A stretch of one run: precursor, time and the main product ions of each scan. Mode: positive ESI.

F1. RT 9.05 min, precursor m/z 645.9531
strong (>30%): 645.9548
medium (5-30%): 115.1137 117.0906 231.1958 637.4536 638.4486 640.9855 642.4482 642.5019 642.9523

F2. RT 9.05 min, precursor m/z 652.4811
strong (>30%): 649.5052 650.0048 650.5067 652.4828
medium (5-30%): 337.1055 627.4659 640.9961 648.9312 649.4346 650.4430

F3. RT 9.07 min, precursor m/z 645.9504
strong (>30%): 645.9526
medium (5-30%): 115.1117 173.1533 227.2020 637.4338 637.9352 640.9925 642.4415 642.9529 643.4636

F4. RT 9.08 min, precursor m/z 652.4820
strong (>30%): 649.5052 650.0063 650.5060 652.4829
medium (5-30%): 173.1530 231.1941 641.4911 648.9339 649.4323
weak (<5%): 337.1010

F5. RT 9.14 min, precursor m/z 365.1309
strong (>30%): 365.1335
weak (<5%): 98.9815 184.8856 198.0835 243.0940

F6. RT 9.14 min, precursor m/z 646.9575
strong (>30%): 337.1044 640.9885 641.4879 646.9547
medium (5-30%): 115.1118 125.0996 161.0927 215.0156 298.7445 523.3836

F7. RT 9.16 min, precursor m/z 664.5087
strong (>30%): 664.5100
medium (5-30%): 115.1094 238.9279 655.9979 656.4971 656.9882 657.5019 660.4702 661.4604 661.9751

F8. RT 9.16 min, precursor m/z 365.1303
strong (>30%): 365.1345
weak (<5%): 145.1031 155.0687 310.1329 312.1670 333.2036 334.8606 347.3188

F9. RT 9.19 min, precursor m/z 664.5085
strong (>30%): 664.5095
medium (5-30%): 173.1509 655.9891
weak (<5%): 115.1116 116.1109 231.1962 269.7170 656.4984 657.5048 658.9756

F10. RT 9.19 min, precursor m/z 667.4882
strong (>30%): 664.5095 665.0112 665.5125 667.4897
medium (5-30%): 115.1126 117.0910 173.1523 175.1302 655.9926 656.4965

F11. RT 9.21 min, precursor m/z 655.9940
strong (>30%): 115.1098 173.1505 233.1716 655.9948
medium (5-30%): 117.0930 231.1973 269.7172 330.2401 356.7824 653.4874

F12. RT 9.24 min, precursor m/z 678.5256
strong (>30%): 678.5247
medium (5-30%): 115.1106 337.1073 365.1329 366.1465 674.9761 675.4766 675.9732 676.4749 676.9402

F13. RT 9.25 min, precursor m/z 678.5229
strong (>30%): 674.9743 675.4732 678.5243
medium (5-30%): 101.0954 117.0867 173.1530 365.1317 675.9754 676.4583 676.5709

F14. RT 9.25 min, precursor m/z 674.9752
strong (>30%): 674.9749
medium (5-30%): 115.1093 117.0911 173.1518 251.1574 332.6778 367.2460 670.9676 671.4738 672.4827

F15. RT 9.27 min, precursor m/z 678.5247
strong (>30%): 678.5259
medium (5-30%): 231.1916 674.9738 675.4752 675.9739 676.4830 676.9780
weak (<5%): 365.1372 670.0085 670.5097

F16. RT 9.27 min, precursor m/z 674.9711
strong (>30%): 674.9749
medium (5-30%): 115.1101 173.1540 365.1366 666.4693 670.9666 671.4653 671.9690 672.5063
weak (<5%): 283.3203

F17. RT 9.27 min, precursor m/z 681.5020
strong (>30%): 678.5258 679.0242 679.5294 681.5042
medium (5-30%): 173.1497 365.1328 670.5133 677.4427 677.9583 678.4562

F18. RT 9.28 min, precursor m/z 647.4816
strong (>30%): 115.1111 173.1521 231.1920 233.1737 291.2144
medium (5-30%): 117.0892 175.1310 289.2354 349.2571 644.9539

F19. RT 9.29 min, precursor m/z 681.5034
strong (>30%): 677.9518 678.5243 679.0244 679.5270 681.5034
medium (5-30%): 115.1110 365.1329 670.0158 678.4543 679.4553

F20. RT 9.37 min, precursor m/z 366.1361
strong (>30%): 366.1384
medium (5-30%): 141.1063 151.1058 197.9269 214.9574 242.8406 284.8483 339.1561 357.3726

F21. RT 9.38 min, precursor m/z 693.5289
strong (>30%): 693.5309
medium (5-30%): 115.1127 173.1541 175.1322 231.1944 685.0066 685.5126 686.0097 691.5311 692.0040

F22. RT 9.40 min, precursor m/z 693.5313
strong (>30%): 693.5312
medium (5-30%): 115.1115 117.0902 173.1525 685.0203 685.5167
weak (<5%): 227.1947 231.1959 686.0147 691.9749

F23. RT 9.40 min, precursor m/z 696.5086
strong (>30%): 693.5298 694.0323 694.5319 696.5114
medium (5-30%): 115.1088 117.0928 173.1521 231.1969 685.5173 686.0114

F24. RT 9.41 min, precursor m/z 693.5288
strong (>30%): 693.5303
medium (5-30%): 117.0902 173.1511 685.0157 685.5163
weak (<5%): 115.1107 175.1297 233.1752 298.7410 686.0202

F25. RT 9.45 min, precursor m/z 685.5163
strong (>30%): 173.1532 685.5183
medium (5-30%): 115.1124 175.1317 231.1936 269.7178 272.1949 289.2383 298.7371 327.7593

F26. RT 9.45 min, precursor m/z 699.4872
strong (>30%): 696.0090 696.5103 697.0123
medium (5-30%): 173.1523 697.5121 699.4893

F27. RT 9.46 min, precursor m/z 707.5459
strong (>30%): 704.4955 707.5449
medium (5-30%): 117.0955 173.1541 311.2897 365.1333 695.4977 703.9907 705.0012 705.4893

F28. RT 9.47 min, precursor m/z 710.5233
strong (>30%): 707.5451 708.0471 708.5461
medium (5-30%): 115.1091 117.0869 313.2572 365.1310 707.4739 708.4518 710.5239

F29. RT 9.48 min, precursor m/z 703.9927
strong (>30%): 700.4868 703.9944
medium (5-30%): 115.1087 117.0898 173.1519 365.1333 695.9690 699.9897 700.9918 701.0463

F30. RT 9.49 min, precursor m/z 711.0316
strong (>30%): 707.5448 708.0484 708.5483 711.0300
medium (5-30%): 115.1097 685.5140 706.9662 707.4691 707.9729 709.0449

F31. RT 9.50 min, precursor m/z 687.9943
strong (>30%): 115.1104 173.1520 685.0176 685.5203 686.0206
medium (5-30%): 175.1316 231.1949 289.2343 298.7385 687.9956

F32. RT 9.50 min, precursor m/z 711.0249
strong (>30%): 707.5452 708.0487 708.5494
medium (5-30%): 115.1107 173.1565 231.1981 699.0243 707.4766 709.0510 711.0261

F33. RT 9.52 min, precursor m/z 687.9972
strong (>30%): 173.1534 231.1941 685.0173 685.5186 686.0172
medium (5-30%): 115.1107 269.7174 289.2350 298.7381 687.9977

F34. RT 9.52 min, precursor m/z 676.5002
strong (>30%): 115.1125 117.0905 173.1522 175.1326 231.1958 291.2119 337.1017 349.2523 365.1365 407.2953

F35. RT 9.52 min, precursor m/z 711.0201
strong (>30%): 707.5452 708.0486 708.5486
medium (5-30%): 117.0892 173.1510 365.1333 686.0103 699.5288 709.0512 711.0268

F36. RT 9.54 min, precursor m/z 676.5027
strong (>30%): 115.1111 117.0911 173.1517 175.1329 231.1933 233.1690 365.1319
medium (5-30%): 174.1548 289.2331 446.7069

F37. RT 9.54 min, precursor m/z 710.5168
strong (>30%): 707.5436 708.0458 708.5498 710.5228
medium (5-30%): 173.1523 365.1380 366.1358 706.9749 707.4703 707.9742

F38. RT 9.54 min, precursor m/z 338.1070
strong (>30%): 216.1425 338.1072
medium (5-30%): 107.9650

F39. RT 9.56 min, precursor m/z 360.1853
strong (>30%): 163.0738
medium (5-30%): 105.0340 107.9649 123.1174 135.1147 162.9046 165.0789 181.1574 223.1284 226.9505

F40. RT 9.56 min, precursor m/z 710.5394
strong (>30%): 707.5461 708.0460 708.5504
medium (5-30%): 115.1100 365.1286 706.4723 706.9708 707.4789 707.8173 707.9821

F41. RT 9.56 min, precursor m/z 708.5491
strong (>30%): 365.1321 704.9965 706.4764 706.9780 708.5482
medium (5-30%): 173.1541 366.1423 704.4993 705.4887 706.0056

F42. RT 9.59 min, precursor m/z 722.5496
strong (>30%): 722.5520
medium (5-30%): 115.0768 115.1095 173.1525 599.9357 714.0388 714.5462 720.0510 720.5379 721.0333

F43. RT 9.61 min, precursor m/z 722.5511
strong (>30%): 722.5498
medium (5-30%): 115.1101 117.0889 173.1526 231.1946 233.1737
weak (<5%): 174.1565 715.0375 716.5072 720.4651

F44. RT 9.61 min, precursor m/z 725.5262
strong (>30%): 722.5510 723.0536 723.5543 725.5333
medium (5-30%): 115.1108 173.1532 231.1900 347.2745 365.2750
weak (<5%): 157.1205

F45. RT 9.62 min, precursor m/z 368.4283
strong (>30%): 368.4236
medium (5-30%): 366.1357
weak (<5%): 96.9195 215.1761 217.0848 284.8116 307.1919 324.3238 325.3299 366.4115

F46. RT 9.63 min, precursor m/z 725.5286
strong (>30%): 722.5517 723.0535 723.5540 725.5321
medium (5-30%): 173.1531
weak (<5%): 115.1108 117.0897 714.0374 714.5412

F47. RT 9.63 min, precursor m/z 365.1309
strong (>30%): 365.1338
medium (5-30%): 105.0311 132.9855 165.0841 244.0940 318.1496 358.8099

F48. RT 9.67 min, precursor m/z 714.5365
strong (>30%): 173.1521 231.1924 714.5423
medium (5-30%): 117.0911 159.1381 269.7174 298.7395 301.2162 327.7555 712.5189

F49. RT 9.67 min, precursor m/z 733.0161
strong (>30%): 173.1532 729.5208 730.5514 733.0172
medium (5-30%): 177.1604 227.2097 507.3954 569.3115 729.0168 730.1703

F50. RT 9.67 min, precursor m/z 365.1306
strong (>30%): 365.1352
medium (5-30%): 107.9658 243.0979
weak (<5%): 158.9714 163.0824 226.9461 321.1569

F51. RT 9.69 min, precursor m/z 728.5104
strong (>30%): 725.0303 725.5316 726.0322
medium (5-30%): 726.5320 728.5107
weak (<5%): 173.1525

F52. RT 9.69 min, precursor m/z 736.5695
strong (>30%): 733.5222 736.5649
medium (5-30%): 117.0879 173.1511 255.2297 400.9623 412.9866 733.0195 734.0205 734.5176

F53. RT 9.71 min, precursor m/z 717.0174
strong (>30%): 115.1103 173.1524 231.1923 714.0380 714.5397
medium (5-30%): 117.0904 289.2383 298.7401 715.0400 717.0182

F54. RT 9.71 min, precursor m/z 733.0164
strong (>30%): 729.0065 729.5202 733.0144
medium (5-30%): 115.1087 135.1171 173.1518 231.1978 729.7886 730.0062 730.5234

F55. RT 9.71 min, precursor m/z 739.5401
strong (>30%): 736.5670 737.0688 737.5690 739.5457
medium (5-30%): 115.1102 233.1747 735.9969 736.4903 736.9952 737.5031

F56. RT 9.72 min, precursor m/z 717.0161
strong (>30%): 173.1523 714.0364 714.5394 715.0421 717.0211
medium (5-30%): 115.1105 231.1954 233.1727 269.7174 327.7576

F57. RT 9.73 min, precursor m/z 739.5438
strong (>30%): 736.5674 737.0707 737.5644
medium (5-30%): 115.1095 173.1569 233.1764 735.9944 736.5002 736.9977 739.5441

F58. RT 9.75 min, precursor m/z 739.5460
strong (>30%): 736.5676 737.0684 739.5454
medium (5-30%): 115.1099 173.1524 233.1745 255.2311 714.0236 736.4934 737.5665

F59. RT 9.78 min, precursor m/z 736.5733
strong (>30%): 733.5164 736.5667
medium (5-30%): 164.9194 173.1519 227.2038 255.2283 733.0209 734.0194 734.5146 734.8295

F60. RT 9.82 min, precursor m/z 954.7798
strong (>30%): 145.1221 217.1760 289.2361 937.7534 954.7842
medium (5-30%): 433.3523 434.3488 505.4075 578.4482 721.5720

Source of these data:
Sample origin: Homo sapiens
Instrument: maXis
Run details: material: skin swab
Dataset: Topobiographical molecular analysis of human skin
